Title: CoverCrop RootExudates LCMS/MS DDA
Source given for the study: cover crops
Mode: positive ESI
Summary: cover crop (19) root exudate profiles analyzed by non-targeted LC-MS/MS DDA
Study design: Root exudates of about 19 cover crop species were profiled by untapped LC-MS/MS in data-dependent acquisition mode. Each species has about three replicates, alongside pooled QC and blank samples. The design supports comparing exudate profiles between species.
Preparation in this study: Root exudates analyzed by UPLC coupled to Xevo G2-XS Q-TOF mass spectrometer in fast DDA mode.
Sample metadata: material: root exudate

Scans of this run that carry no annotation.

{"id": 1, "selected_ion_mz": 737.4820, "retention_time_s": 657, "peak_list": {"237.1115": 49, "276.0681": 37, "291.1418": 57, "307.2600": 37, "310.2313": 41, "349.2099": 69, "356.9575": 45, "362.1633": 37, "362.9265": 51, "442.3705": 49, "474.8396": 100, "495.2678": 47, "503.8553": 61, "570.2838": 63, "594.5880": 41, "629.2793": 49, "635.2090": 41, "636.8810": 41, "638.2277": 41, "647.3948": 94, "654.9089": 49, "656.9578": 39, "663.3433": 43, "682.9016": 45, "691.9492": 45, "692.4137": 45, "697.5000": 51, "719.4420": 51}}

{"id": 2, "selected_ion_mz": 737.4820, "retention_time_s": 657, "peak_list": {"133.0857": 23, "257.1372": 15, "305.9917": 14, "325.1322": 40, "361.1698": 14, "377.1948": 16, "384.2001": 28, "402.2197": 20, "402.9317": 14, "623.3062": 37, "657.2832": 17, "692.1086": 19, "694.9275": 17, "701.4249": 19, "721.9587": 20, "728.3679": 19, "732.0541": 33, "735.8655": 16, "737.4930": 100}}

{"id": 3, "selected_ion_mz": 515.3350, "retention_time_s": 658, "peak_list": {"112.1021": 72, "133.0948": 40, "196.1044": 31, "218.1625": 31, "222.1324": 53, "244.0962": 29, "269.2572": 40, "270.2569": 43, "275.9650": 31, "297.2656": 32, "319.1140": 26, "325.1003": 100, "345.0154": 29, "394.1295": 28, "412.1445": 37, "439.2525": 28, "465.8841": 51, "466.2496": 28, "466.2715": 63, "470.0685": 31, "474.3011": 34, "478.3160": 32, "486.3030": 43, "496.2381": 38, "497.3345": 34, "497.3899": 40, "498.3837": 29, "511.8202": 31}}

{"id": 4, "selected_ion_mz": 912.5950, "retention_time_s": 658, "peak_list": {"280.1396": 49, "290.8420": 43, "309.1871": 43, "341.2650": 45, "369.0523": 45, "375.2346": 55, "403.8315": 40, "451.3039": 60, "463.7266": 51, "540.6339": 53, "618.4050": 51, "627.2503": 98, "729.4235": 40, "765.9007": 62, "771.7062": 38, "788.3876": 38, "791.9373": 43, "802.7521": 53, "813.6346": 100, "837.3513": 51, "868.3931": 45}}

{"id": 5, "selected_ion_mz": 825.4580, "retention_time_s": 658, "peak_list": {"261.0876": 4, "263.1386": 4, "408.2951": 4, "416.2625": 6, "420.2694": 4, "488.2629": 3, "532.2209": 3, "598.2066": 10, "601.9059": 3, "606.3887": 4, "607.8856": 6, "626.1789": 3, "629.9731": 4, "644.3799": 4, "660.8094": 3, "733.4150": 4, "743.3224": 4, "775.8204": 3, "799.7859": 4, "808.7104": 3, "825.4626": 100}}

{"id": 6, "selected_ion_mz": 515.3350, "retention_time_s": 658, "peak_list": {"107.9618": 74, "126.9732": 57, "219.0272": 69, "243.0732": 77, "247.8138": 60, "249.0716": 54, "259.2609": 60, "275.1647": 83, "310.0301": 51, "310.1934": 77, "317.2120": 57, "319.0694": 69, "369.0642": 100, "374.2402": 66, "375.0794": 69, "386.2952": 86, "388.2017": 74, "416.8762": 69, "425.3403": 57, "457.2072": 71, "457.2909": 51, "471.0612": 51, "471.2654": 51, "475.2755": 63, "501.0249": 71}}

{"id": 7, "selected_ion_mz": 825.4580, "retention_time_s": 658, "peak_list": {"369.8097": 33, "427.3067": 27, "443.0642": 33, "483.2693": 37, "484.5458": 47, "485.0911": 37, "549.3857": 30, "599.9949": 29, "615.8809": 100, "700.8376": 66, "741.4569": 29, "742.9504": 26, "743.2981": 27, "743.7653": 29, "796.4345": 46, "808.5068": 36, "811.6728": 73}}

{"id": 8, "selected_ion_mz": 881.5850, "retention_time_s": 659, "peak_list": {"152.1072": 1, "228.1008": 1, "274.1225": 1, "292.2122": 1, "377.7048": 1, "486.8812": 2, "560.4337": 1, "589.9736": 2, "594.9214": 1, "635.3364": 1, "645.7676": 1, "675.5864": 1, "705.3021": 1, "713.0852": 1, "752.8337": 1, "766.2382": 1, "835.4549": 1, "864.6144": 1, "881.5842": 100}}

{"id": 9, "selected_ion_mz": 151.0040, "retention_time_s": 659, "peak_list": {"58.0691": 3, "69.0410": 3, "69.9950": 100, "97.9511": 6, "97.9579": 6, "98.9617": 31, "105.0756": 10, "124.9621": 31, "124.9702": 32, "125.9585": 3, "125.9700": 3, "136.0771": 3}}

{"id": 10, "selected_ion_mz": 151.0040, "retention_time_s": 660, "peak_list": {"69.9934": 100, "70.0011": 13, "71.9635": 9, "78.9987": 6, "83.9459": 5, "84.9492": 13, "97.9442": 5, "97.9495": 8, "97.9556": 12, "98.9630": 22, "98.9690": 19, "105.0337": 5, "115.9640": 10, "124.9626": 80, "124.9685": 66, "124.9779": 12, "126.9578": 5}}

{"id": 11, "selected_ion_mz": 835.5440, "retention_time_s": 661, "peak_list": {"175.1308": 3, "276.1338": 3, "339.3811": 3, "374.3339": 5, "415.2130": 4, "418.0747": 3, "427.2419": 3, "457.2195": 3, "469.1641": 4, "541.3842": 3, "555.0701": 3, "564.3445": 4, "667.4421": 5, "674.3765": 3, "759.2285": 4, "790.3998": 3, "798.3998": 3, "813.4624": 5, "818.9117": 5, "819.6086": 3, "835.5457": 100}}

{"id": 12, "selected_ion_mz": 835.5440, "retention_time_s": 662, "peak_list": {"231.1525": 3, "258.1279": 3, "332.9775": 3, "357.0740": 3, "391.2773": 4, "436.2934": 4, "457.2209": 3, "506.0844": 3, "567.0126": 9, "572.0062": 4, "641.2805": 4, "649.7411": 4, "651.1102": 4, "678.3941": 6, "702.8797": 5, "709.8882": 5, "732.3498": 3, "734.3777": 3, "786.5870": 3, "791.4150": 4, "795.2615": 3, "795.4656": 3, "807.4313": 4, "820.3311": 4, "835.5473": 100}}

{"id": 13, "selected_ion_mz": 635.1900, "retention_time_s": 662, "peak_list": {"102.0715": 25, "221.1351": 15, "278.1409": 28, "299.0383": 14, "318.1511": 14, "389.2782": 18, "401.0141": 100, "432.2620": 17, "437.7949": 15, "507.3001": 14, "554.5859": 15, "571.4010": 14, "578.0809": 15, "595.3470": 20, "607.3552": 14, "608.3574": 14, "617.4272": 15, "623.3022": 17, "624.2840": 16, "631.3896": 21}}

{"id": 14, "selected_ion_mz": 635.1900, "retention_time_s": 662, "peak_list": {"180.0395": 34, "237.9183": 31, "241.1164": 97, "267.0572": 41, "291.9650": 34, "308.9718": 31, "315.0601": 33, "321.2337": 59, "422.3027": 31, "438.1708": 53, "459.9973": 33, "465.1544": 33, "512.8406": 31, "524.7554": 57, "530.1859": 100, "549.0309": 50, "550.3531": 31, "551.4395": 48, "569.3285": 57, "575.3170": 31, "593.3426": 55, "600.3969": 31, "608.3641": 31, "608.3878": 31, "613.8874": 31, "616.4514": 33, "617.2899": 33}}

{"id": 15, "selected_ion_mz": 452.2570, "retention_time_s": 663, "peak_list": {"79.0518": 18, "123.0416": 37, "136.0569": 20, "137.0618": 18, "149.0282": 100, "150.0343": 30, "151.0657": 19, "151.1561": 21, "156.0085": 19, "167.0348": 21, "173.1765": 20, "203.0719": 22, "209.0803": 58, "225.0731": 52, "257.1974": 30, "281.2035": 24, "326.0515": 30, "335.2543": 19, "370.9956": 19, "371.1490": 20, "371.1714": 71, "385.1748": 36, "386.1859": 24, "389.3120": 23, "400.2786": 22, "429.2736": 68, "429.2899": 23, "449.2807": 25}}

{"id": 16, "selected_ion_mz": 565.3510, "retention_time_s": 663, "peak_list": {"59.0619": 35, "178.0450": 35, "208.8861": 35, "216.1381": 69, "217.1420": 84, "218.9182": 39, "268.1125": 35, "302.1741": 35, "303.2278": 35, "312.2955": 37, "320.9286": 47, "321.2421": 39, "322.2580": 39, "345.1357": 43, "361.3124": 37, "385.1729": 39, "395.1922": 67, "441.8117": 41, "443.8050": 100, "448.3822": 43, "483.8363": 37, "484.1835": 65, "489.1555": 45, "507.2050": 41, "519.3422": 39, "541.3416": 61, "549.5789": 45, "549.8671": 37}}

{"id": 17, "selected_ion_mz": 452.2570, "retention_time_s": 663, "peak_list": {"81.0743": 25, "99.0433": 15, "109.0090": 14, "133.0890": 21, "137.0558": 18, "149.0246": 100, "168.0376": 24, "195.1265": 16, "221.0861": 24, "239.1132": 21, "242.9489": 24, "267.0705": 14, "285.0776": 16, "336.3615": 29, "351.0735": 16, "369.3847": 18, "371.1429": 25, "371.1555": 17, "385.1791": 15, "394.3384": 15, "396.7068": 18, "397.2317": 15, "398.3338": 19, "411.2958": 47, "429.2833": 15, "429.7823": 36, "434.3636": 17, "441.7063": 18}}

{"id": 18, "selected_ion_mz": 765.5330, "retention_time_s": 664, "peak_list": {"277.0675": 26, "305.1767": 17, "369.2007": 25, "471.3394": 16, "480.0200": 18, "482.3344": 16, "528.1177": 16, "533.3475": 25, "555.8000": 15, "581.2795": 21, "596.6693": 17, "614.2880": 41, "629.4322": 16, "631.4152": 20, "635.5855": 32, "676.1183": 17, "690.4228": 19, "707.2838": 21, "707.3675": 100, "708.3770": 15, "721.4222": 17, "724.9583": 15, "738.9370": 21, "748.4796": 18}}

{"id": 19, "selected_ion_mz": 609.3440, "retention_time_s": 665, "peak_list": {"161.1298": 36, "171.1202": 27, "207.0685": 21, "214.9980": 21, "239.1105": 21, "269.1376": 22, "275.0707": 22, "293.1650": 23, "323.2009": 21, "340.9943": 21, "355.0752": 30, "371.2646": 64, "381.2050": 23, "395.9773": 21, "422.2670": 26, "445.4062": 26, "463.3177": 49, "469.0687": 100, "475.2805": 29, "478.2650": 35, "481.6546": 31, "510.3464": 27, "511.3741": 30, "515.2935": 38, "531.4470": 23, "563.3420": 31, "569.2301": 22, "591.4146": 26}}

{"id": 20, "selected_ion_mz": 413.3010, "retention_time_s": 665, "peak_list": {"71.0869": 46, "81.0699": 48, "85.1002": 39, "92.0606": 41, "95.0855": 54, "100.1111": 41, "121.0349": 48, "135.0145": 63, "148.9819": 72, "197.0920": 48, "200.8662": 43, "237.9381": 89, "243.1401": 41, "257.1236": 48, "297.0710": 63, "297.1674": 41, "298.1168": 57, "301.1036": 93, "313.2766": 87, "334.1815": 50, "345.2312": 50, "346.2402": 61, "372.1750": 61, "372.2659": 43, "373.2200": 46, "373.2318": 41, "373.2741": 100, "393.2933": 46}}

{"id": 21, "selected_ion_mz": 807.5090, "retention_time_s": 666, "peak_list": {"311.1019": 4, "327.2421": 5, "424.7870": 3, "452.7983": 4, "477.3795": 5, "480.6854": 6, "491.2066": 3, "538.1343": 4, "584.0279": 3, "677.8799": 3, "713.3846": 3, "747.3073": 3, "751.3764": 3, "751.4475": 3, "757.3142": 4, "762.0466": 4, "764.4348": 6, "789.5125": 3, "790.4153": 3, "804.1111": 3, "807.5110": 100}}

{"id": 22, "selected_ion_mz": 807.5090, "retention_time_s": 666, "peak_list": {"326.0281": 54, "418.0820": 46, "488.2083": 54, "502.2555": 59, "521.3212": 49, "526.1694": 54, "529.2502": 76, "535.9766": 100, "558.3427": 95, "623.4769": 46, "648.4414": 51, "681.0085": 80, "710.4442": 44, "713.4988": 61, "721.9041": 56, "724.4733": 83, "751.3934": 63, "764.3380": 54, "766.9425": 61, "771.5024": 66}}

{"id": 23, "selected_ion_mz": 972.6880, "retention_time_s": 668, "peak_list": {"73.0314": 13, "201.9791": 3, "302.0890": 4, "355.2893": 4, "382.2057": 5, "418.7115": 4, "451.7305": 3, "525.2155": 5, "624.9792": 4, "699.4286": 4, "704.8558": 4, "844.0900": 6, "844.9611": 11, "846.1993": 6, "889.5493": 6, "900.7291": 4, "904.0967": 22, "919.6910": 5, "927.5452": 6, "931.1021": 4, "932.9761": 4, "938.4648": 4, "946.5488": 6, "952.0947": 3, "955.3255": 4, "955.9633": 4, "956.2344": 4, "972.6854": 100}}

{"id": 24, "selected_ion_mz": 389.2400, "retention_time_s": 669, "peak_list": {"69.0404": 7, "91.0640": 10, "131.0900": 6, "137.1335": 12, "140.1105": 7, "149.0236": 100, "149.0323": 34, "150.0301": 13, "151.1472": 5, "153.0700": 5, "172.0035": 5, "189.0143": 6, "206.1214": 5, "222.0984": 5, "241.2025": 5, "277.2032": 5, "331.1760": 5, "342.6721": 5, "348.2483": 5, "349.2607": 5}}

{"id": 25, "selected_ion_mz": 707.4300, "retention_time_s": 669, "peak_list": {"140.8949": 6, "177.1126": 7, "207.1154": 6, "243.9413": 6, "301.0756": 8, "316.9693": 7, "353.1501": 6, "360.9978": 9, "385.3790": 6, "395.0676": 9, "429.2569": 6, "429.2709": 6, "430.2721": 12, "437.2115": 9, "442.9261": 6, "473.7600": 8, "492.3383": 8, "497.2233": 12, "534.9734": 8, "549.3907": 7, "595.3684": 7, "607.3628": 9, "608.5392": 8, "621.1700": 6, "685.4440": 8, "691.4503": 13, "705.4164": 6, "707.4327": 100}}

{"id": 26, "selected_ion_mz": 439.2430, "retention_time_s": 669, "peak_list": {"110.9784": 7, "129.0346": 15, "139.0792": 7, "143.0774": 6, "161.0332": 5, "163.0435": 7, "171.1147": 7, "171.1413": 44, "177.1188": 11, "203.0641": 5, "255.2249": 9, "269.1362": 100, "269.1642": 5, "270.1420": 21, "284.1190": 6, "290.2553": 10, "297.9837": 10, "317.8019": 12, "349.9715": 8, "351.1906": 6, "357.1406": 6, "367.2933": 6, "381.2567": 14, "398.2776": 7, "399.1835": 11, "399.2351": 6, "399.3183": 6, "437.1115": 6}}

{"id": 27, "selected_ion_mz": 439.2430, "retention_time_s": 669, "peak_list": {"95.0905": 3, "115.9722": 2, "133.0906": 2, "143.0407": 3, "146.0653": 3, "171.1382": 26, "171.1455": 8, "172.1520": 5, "212.2358": 6, "216.1000": 3, "244.0747": 3, "247.2395": 3, "251.1183": 2, "269.1381": 100, "270.1392": 10, "274.2681": 6, "279.2178": 3, "302.1489": 2, "311.1583": 2, "323.2776": 2, "325.0798": 4, "340.7976": 3, "354.0837": 2, "357.1560": 2, "358.1552": 3, "398.2363": 7, "399.2975": 3, "439.2384": 3}}

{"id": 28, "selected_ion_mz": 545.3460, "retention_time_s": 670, "peak_list": {"93.0743": 12, "113.0633": 13, "163.1168": 16, "172.0414": 13, "193.1082": 13, "257.1495": 13, "279.2155": 15, "284.7516": 11, "289.0906": 11, "315.0132": 100, "323.3576": 17, "326.2320": 18, "354.1253": 13, "357.2153": 46, "411.2565": 13, "413.7614": 22, "418.3060": 16, "419.2176": 13, "419.2498": 11, "432.2215": 19, "447.3058": 11, "458.9234": 14, "459.1369": 34, "489.7775": 36, "501.3600": 14, "502.8244": 13, "510.3872": 13, "523.3352": 13}}

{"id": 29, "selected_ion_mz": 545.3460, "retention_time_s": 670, "peak_list": {"105.0697": 13, "161.1449": 15, "205.0281": 14, "266.1682": 13, "275.9041": 13, "289.0541": 15, "297.2290": 17, "303.1064": 12, "305.0807": 13, "322.1555": 13, "331.1944": 18, "343.9059": 24, "359.1954": 13, "377.1375": 25, "387.2262": 13, "395.3244": 13, "417.2360": 17, "423.1408": 12, "432.3910": 12, "443.2830": 17, "476.9823": 12, "487.3029": 13, "495.3480": 13, "528.3615": 13, "528.4875": 16, "545.3387": 100}}

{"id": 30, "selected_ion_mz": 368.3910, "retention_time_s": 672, "peak_list": {"60.0789": 41, "123.0416": 37, "125.1018": 37, "137.0593": 37, "150.0984": 37, "157.0623": 41, "166.0547": 49, "166.0990": 80, "182.9605": 43, "186.9263": 55, "187.1418": 88, "192.1060": 37, "193.0760": 43, "193.1195": 47, "194.0828": 37, "221.1349": 45, "229.1521": 41, "231.0777": 41, "235.1260": 39, "241.1532": 39, "253.1373": 63, "271.0839": 100, "277.1762": 41, "277.1878": 51, "301.1960": 73, "309.2330": 39, "350.2460": 57, "351.2243": 55}}
